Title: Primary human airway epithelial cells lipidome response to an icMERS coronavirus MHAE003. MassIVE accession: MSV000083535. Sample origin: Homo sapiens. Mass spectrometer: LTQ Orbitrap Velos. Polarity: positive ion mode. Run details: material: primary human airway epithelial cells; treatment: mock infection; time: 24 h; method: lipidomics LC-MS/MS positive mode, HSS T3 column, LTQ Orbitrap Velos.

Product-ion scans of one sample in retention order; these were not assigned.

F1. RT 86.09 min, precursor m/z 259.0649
strong (>30%): 162.1469 185.1404 241.2651 217.2198
medium (5-30%): 215.2209 129.1009
weak (<5%): 100.1152 157.0594

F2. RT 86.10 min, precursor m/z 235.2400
strong (>30%): 138.1595 193.1418
medium (5-30%): 135.9834 218.2253 165.1418 192.1601
weak (<5%): 191.2017 161.1505

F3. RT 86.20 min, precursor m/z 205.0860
strong (>30%): 163.1890 149.1242
medium (5-30%): 188.2229 164.1205
weak (<5%): 149.8775

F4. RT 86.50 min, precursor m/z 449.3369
strong (>30%): 179.0284 111.1171 419.1389 127.9348 374.8221 221.1623 189.0929 126.1204 391.9015 207.0779

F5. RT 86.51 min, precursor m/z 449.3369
strong (>30%): 431.4520
medium (5-30%): 432.4901 389.3146 391.3971 413.4633 407.4564 365.3024 364.2522 433.2820 403.4309

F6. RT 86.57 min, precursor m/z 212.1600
strong (>30%): 140.1384 139.1347 126.1638 152.1847
medium (5-30%): 141.1417 150.9814 136.1811 114.1439 156.0411 111.0053

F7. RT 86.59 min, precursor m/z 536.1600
strong (>30%): 299.0623 476.8711 415.0372 281.0517 149.0452
medium (5-30%): 417.8578 359.0291 167.0558 503.1082 344.9772

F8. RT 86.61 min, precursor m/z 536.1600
strong (>30%): 519.2574 503.2795
medium (5-30%): 281.2126 517.9399
weak (<5%): 519.9522

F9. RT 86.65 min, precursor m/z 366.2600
strong (>30%): 306.3781 154.0969 309.3549 322.3961 331.2316 292.3599 281.3277 308.3853
medium (5-30%): 324.3717 291.1057

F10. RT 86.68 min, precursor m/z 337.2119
strong (>30%): 319.3864
medium (5-30%): 279.3330 320.3737 277.2904 213.2724 278.2255 255.2273 280.3342 253.0714
weak (<5%): 295.3308

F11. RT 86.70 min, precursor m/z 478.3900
strong (>30%): 419.8531 322.9148
medium (5-30%): 360.8393 304.9041 418.8563 102.1277

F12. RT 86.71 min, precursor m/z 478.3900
strong (>30%): 461.4397 420.2585 418.4315 394.1608
medium (5-30%): 421.3981 459.7680 419.1244 393.3599 436.4416 336.1783

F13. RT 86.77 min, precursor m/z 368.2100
strong (>30%): 350.3970 351.4296
medium (5-30%): 310.1214 326.2853 283.1282 255.3061 205.1713 287.0737 307.8140 284.2003

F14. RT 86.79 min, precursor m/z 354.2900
strong (>30%): 103.1312 175.1006 337.3289

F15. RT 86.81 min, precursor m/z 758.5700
strong (>30%): 184.1027 281.1461 503.2608
medium (5-30%): 429.2855 740.8127 741.7205 700.0349 739.9498 355.3320 673.5253

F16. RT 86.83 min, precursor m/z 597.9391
strong (>30%): 580.6247 581.6804 579.5359 513.4925 538.5646
medium (5-30%): 537.7197 512.6719 539.5472 562.5313 540.4561

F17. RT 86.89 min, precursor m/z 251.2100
strong (>30%): 154.1387 233.2373
medium (5-30%): 194.2061 179.1746 124.1486 139.1747 180.1747 117.0841 175.2119
weak (<5%): 215.1808

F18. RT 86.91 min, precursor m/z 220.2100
strong (>30%): 160.2011 163.9070
medium (5-30%): 178.1428 185.1912 139.0491 122.0974 178.8395 162.2126 175.2102

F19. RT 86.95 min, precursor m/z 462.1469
strong (>30%): 445.2482
medium (5-30%): 443.7499 377.1797 402.3125
weak (<5%): 404.4644 453.9481

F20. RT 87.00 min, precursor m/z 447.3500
strong (>30%): 289.2700 141.1798 431.2643 307.2810
medium (5-30%): 430.4218 149.0505 387.4316 389.3672
weak (<5%): 285.1178 390.3749

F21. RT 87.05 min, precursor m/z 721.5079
strong (>30%): 703.8328 595.6179 636.6273 661.7098 597.7612 704.8402 661.0092 677.6227 702.8738 663.6339

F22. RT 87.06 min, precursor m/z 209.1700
strong (>30%): 191.0805 149.0856 167.0821
medium (5-30%): 192.0209
weak (<5%): 166.0637

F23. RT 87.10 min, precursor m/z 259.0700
strong (>30%): 162.1667 185.2094 241.3040 229.2860 217.2411 242.2175
medium (5-30%): 202.2391 213.1078 185.8354 226.2716

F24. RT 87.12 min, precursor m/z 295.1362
strong (>30%): 277.3369
medium (5-30%): 182.2198 197.2041 221.1911 259.1980
weak (<5%): 212.0891 207.1844 263.3295 236.2715

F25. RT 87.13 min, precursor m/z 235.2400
strong (>30%): 193.2149
medium (5-30%): 179.1176 176.1732 207.1850 206.0848
weak (<5%): 207.8239

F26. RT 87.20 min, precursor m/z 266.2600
strong (>30%): 209.2307 248.2024
medium (5-30%): 249.3135 208.2447 153.1607 126.1304 206.2284 127.0890 224.1891
weak (<5%): 210.0127

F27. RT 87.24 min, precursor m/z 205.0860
strong (>30%): 149.0656 163.0505 187.1412
medium (5-30%): 164.0529 188.2303 147.0128 148.1462 134.9886

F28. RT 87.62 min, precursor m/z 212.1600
strong (>30%): 140.1692 126.0835 100.0818 152.1909
medium (5-30%): 170.2185 113.1199 180.2157 141.0641 101.0486
weak (<5%): 135.1574

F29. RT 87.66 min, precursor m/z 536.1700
strong (>30%): 299.0620 476.8707 281.0514 415.0368 149.0450 417.8574
medium (5-30%): 167.0556 359.0287 344.9767 320.9196

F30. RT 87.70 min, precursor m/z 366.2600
strong (>30%): 154.1847 307.2374 306.2184 296.3590 320.3958 308.2477 309.1354 323.3177 324.2263 279.3408

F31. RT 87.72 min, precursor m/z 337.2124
strong (>30%): 319.3603 320.3589
medium (5-30%): 253.0705 301.3492 293.3491 179.2180 123.0855 265.2377 279.3141 252.2421

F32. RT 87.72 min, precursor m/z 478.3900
strong (>30%): 419.8530 360.8391 322.9148
medium (5-30%): 304.9042 263.9019 418.8561 281.9138 359.8431 102.1278 167.9940

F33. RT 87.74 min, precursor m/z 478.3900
strong (>30%): 461.5071 419.3508 420.2802 459.7566 393.3065 418.3684 394.0827
medium (5-30%): 433.4951 434.4763 421.5006

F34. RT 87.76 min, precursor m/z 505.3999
strong (>30%): 447.4298 488.5387 445.4453 463.4157 497.1879 421.3763 446.3134 489.3016 283.1976
medium (5-30%): 389.2249

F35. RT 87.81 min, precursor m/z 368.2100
strong (>30%): 351.4126 310.2397
medium (5-30%): 333.4145 324.6814 323.7107 115.1163 312.3508 149.1632 311.2980 321.3764

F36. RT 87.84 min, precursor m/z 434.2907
strong (>30%): 98.9842
medium (5-30%): 162.0088 260.9626 123.1173 210.9505 178.0264 165.9427 349.1235 260.7661 92.9874

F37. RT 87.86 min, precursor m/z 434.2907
strong (>30%): 416.4778 323.0095 374.3445 417.4464
medium (5-30%): 335.3974 349.2378 321.1407 392.4448 350.1093 325.1374

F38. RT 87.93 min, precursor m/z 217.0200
strong (>30%): 157.1672 158.0986
medium (5-30%): 175.1782 200.1581 173.1480 176.0591 156.1581 125.1149 200.8086 183.2110

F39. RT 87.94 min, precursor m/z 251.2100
strong (>30%): 154.1614 233.2171
medium (5-30%): 194.2227 179.2115 234.2530 139.1720 124.1009 191.1721 153.1700 193.2377

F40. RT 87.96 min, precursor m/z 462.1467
strong (>30%): 445.2948
medium (5-30%): 443.7013 402.3536
weak (<5%): 453.8987

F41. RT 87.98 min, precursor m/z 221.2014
strong (>30%): 164.2036 203.2183 161.1479
medium (5-30%): 139.1822 136.1577 179.1310 193.2403 162.1321
weak (<5%): 133.1175 179.8657

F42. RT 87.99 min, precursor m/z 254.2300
strong (>30%): 197.2537 138.1681 181.2224 194.2347 152.1722
medium (5-30%): 212.2700 180.2201 114.1548 141.1472 140.1569

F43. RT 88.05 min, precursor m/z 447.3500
strong (>30%): 289.2172 141.1189 431.2015 429.4438 307.2313
medium (5-30%): 85.1105 235.1596 430.3798 149.1033 389.3784

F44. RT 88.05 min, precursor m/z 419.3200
strong (>30%): 360.8390 149.0234
weak (<5%): 359.8403

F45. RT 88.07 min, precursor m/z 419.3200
strong (>30%): 275.1715 127.1436 401.4881 293.2354
medium (5-30%): 402.4685 361.2769 359.1893 383.3848
weak (<5%): 333.9993

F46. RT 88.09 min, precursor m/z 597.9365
strong (>30%): 580.7120 579.7022 513.1459 581.6559 538.4798 537.7018 539.7817
medium (5-30%): 467.2314 479.3319 515.4841

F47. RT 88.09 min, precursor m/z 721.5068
strong (>30%): 184.0735
medium (5-30%): 185.0774

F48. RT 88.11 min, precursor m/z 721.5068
strong (>30%): 703.9138 597.7463 184.1436 595.5804
medium (5-30%): 661.7152 704.8730 636.5869 702.9172 637.5729 635.7834

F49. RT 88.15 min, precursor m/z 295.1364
strong (>30%): 182.1655 178.0583 179.1597
medium (5-30%): 236.2234 141.1792 279.3076 263.2786 156.2044 151.0848 207.0889

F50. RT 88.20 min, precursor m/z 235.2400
strong (>30%): 193.0608
medium (5-30%): 136.0811 178.9786 194.1527 135.1781 149.1025 137.1276

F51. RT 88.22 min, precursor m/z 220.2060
strong (>30%): 164.1813
medium (5-30%): 177.1605 179.1304 161.1507 176.1253 184.1797 150.1631 175.1946 103.1189

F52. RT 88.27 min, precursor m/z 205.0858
strong (>30%): 149.1463
medium (5-30%): 161.9112 150.0773 163.9517 161.0420 123.1034 197.9815 81.1177
weak (<5%): 151.1982

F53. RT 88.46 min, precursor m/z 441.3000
strong (>30%): 423.4652 381.4555 357.3196
medium (5-30%): 383.4556 315.3296 356.3636 382.4354 424.4983 185.2296 395.4484

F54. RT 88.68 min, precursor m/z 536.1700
strong (>30%): 299.0620 476.8706 415.0369 281.0513 149.0450
medium (5-30%): 417.8575 359.0287 167.0556 344.9766 503.1075

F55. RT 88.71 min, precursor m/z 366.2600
strong (>30%): 154.1204
medium (5-30%): 201.9901 268.3008 95.0853 95.8565 354.9081 176.1128 106.1414 287.2522 101.1108

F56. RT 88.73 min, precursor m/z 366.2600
strong (>30%): 309.3177 324.3249 303.2975 255.2192 331.2654 290.3425 281.2494 322.3095 227.2326 350.1636

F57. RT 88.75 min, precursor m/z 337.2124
strong (>30%): 319.3555
medium (5-30%): 277.2859 179.2177 279.3134 265.3133 295.3251 181.2240 251.9048
weak (<5%): 277.9388

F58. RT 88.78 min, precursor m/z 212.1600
strong (>30%): 154.2030 140.1747 194.2363 126.0479
medium (5-30%): 195.2251 170.1463 168.2176 155.9911 140.8564

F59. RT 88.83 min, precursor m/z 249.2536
strong (>30%): 132.1684

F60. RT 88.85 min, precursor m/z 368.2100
strong (>30%): 132.1628
medium (5-30%): 350.3824 308.3590 351.3908

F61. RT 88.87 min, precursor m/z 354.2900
strong (>30%): 175.2247

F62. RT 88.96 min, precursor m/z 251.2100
strong (>30%): 233.2770
medium (5-30%): 209.2553 98.1294 133.1578 208.2559 195.1416
weak (<5%): 168.1079

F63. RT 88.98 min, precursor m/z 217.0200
strong (>30%): 199.0463 158.1175 155.1841
medium (5-30%): 176.1019 184.1952 148.1857 115.1320

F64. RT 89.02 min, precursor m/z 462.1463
strong (>30%): 445.1444
medium (5-30%): 377.2848 443.4795

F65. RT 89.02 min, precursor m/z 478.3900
strong (>30%): 419.8532 322.9150 360.8392
medium (5-30%): 418.8560 304.9041 102.1278

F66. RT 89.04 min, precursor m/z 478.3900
strong (>30%): 461.5182 418.4929 419.8123 459.8283 420.5073
medium (5-30%): 442.3832 421.3170 415.3481 361.0755 443.4375

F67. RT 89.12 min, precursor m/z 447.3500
strong (>30%): 289.2037 431.2632 141.1549
medium (5-30%): 307.2383 429.4444 430.3335 149.1003 235.2435 387.3264
weak (<5%): 389.3203

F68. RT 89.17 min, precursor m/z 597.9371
strong (>30%): 579.7014 580.6663 538.3909 581.6971 537.6382 513.4822
medium (5-30%): 539.4300 540.5581 555.7424 541.7316

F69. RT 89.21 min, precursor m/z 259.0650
strong (>30%): 185.1876 200.1824
medium (5-30%): 229.2594 186.0416 231.2868 201.2282 230.1619 242.1595 187.1668 242.8070

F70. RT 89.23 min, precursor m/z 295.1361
strong (>30%): 181.2161
medium (5-30%): 239.2771 141.1759 179.2146 165.1509 254.1666 279.8533 211.1928 123.1393 137.1429

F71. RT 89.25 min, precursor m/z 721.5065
strong (>30%): 703.9297 636.4332 184.2348 704.7032 703.0254 595.6215 597.7602 661.4067 596.6669
medium (5-30%): 675.7773

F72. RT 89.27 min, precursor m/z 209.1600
strong (>30%): 191.2354 149.1147 167.1339
medium (5-30%): 152.2014 168.0122 149.8661
weak (<5%): 112.1379

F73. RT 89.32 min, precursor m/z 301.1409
strong (>30%): 241.2862 245.2317 123.0686 243.0892 242.1459 217.1938
medium (5-30%): 273.2351 258.2721 211.8312 159.0272

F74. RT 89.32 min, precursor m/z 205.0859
strong (>30%): 149.0698 163.1097
medium (5-30%): 163.8683 147.0972 121.1249 161.1984
weak (<5%): 149.9109

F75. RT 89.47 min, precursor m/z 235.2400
strong (>30%): 138.1775 217.2549 193.1349 175.2224
medium (5-30%): 165.2075 176.2163 119.1484

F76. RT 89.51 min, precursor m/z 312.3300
strong (>30%): 252.2811 227.0367
medium (5-30%): 253.3141 227.8181 137.1397
weak (<5%): 143.8585

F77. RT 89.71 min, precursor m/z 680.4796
strong (>30%): 324.3329 606.3812 480.1628 200.9849 535.5008 434.4220 643.1937 308.9455 351.7926 190.0474

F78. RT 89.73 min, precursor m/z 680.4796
strong (>30%): 662.9373 663.7584 624.5745
medium (5-30%): 662.0805 620.1927 595.3359 621.1307 622.5356 596.3447 644.9004

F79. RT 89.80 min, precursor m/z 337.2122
strong (>30%): 291.2624 277.2903 293.3251 251.3158
medium (5-30%): 253.1832 278.2525 309.2367 220.7471 294.3339 260.1181

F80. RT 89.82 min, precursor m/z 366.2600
strong (>30%): 348.4179 349.4059
medium (5-30%): 306.3125 308.3109 309.3667 282.3129 296.6804 307.3362 281.2625 265.0507

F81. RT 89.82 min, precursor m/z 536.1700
strong (>30%): 299.0620 417.8576 281.0514 149.0450 476.8708 415.0369
medium (5-30%): 344.9764 167.0556 320.9197 359.0287

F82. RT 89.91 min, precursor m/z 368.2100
strong (>30%): 132.1377
medium (5-30%): 350.4197 308.1136 351.3864

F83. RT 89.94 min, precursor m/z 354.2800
strong (>30%): 103.0922 175.1564 337.3885 118.1365

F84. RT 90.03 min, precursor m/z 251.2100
strong (>30%): 233.2704 194.2333 234.2540
medium (5-30%): 139.1602 153.1869 152.1901 209.2269 195.1825 175.1427
weak (<5%): 181.2299

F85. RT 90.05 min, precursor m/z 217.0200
strong (>30%): 157.1851 176.0659
medium (5-30%): 158.1302 155.1485 173.1636 129.1464 198.2332 189.2229 125.1261 146.0082

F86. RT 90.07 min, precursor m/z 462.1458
strong (>30%): 445.2745
medium (5-30%): 443.5224 402.4352

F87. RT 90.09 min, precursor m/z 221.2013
strong (>30%): 138.1534 164.1928 161.1454
medium (5-30%): 139.0780 165.1927 163.1990 179.2180 177.0376 123.0262
weak (<5%): 189.1760

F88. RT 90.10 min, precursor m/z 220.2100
strong (>30%): 202.1996 204.1948
medium (5-30%): 164.8854 136.1378 179.1360 142.1149 139.1716 167.0805 107.8971
weak (<5%): 179.8886
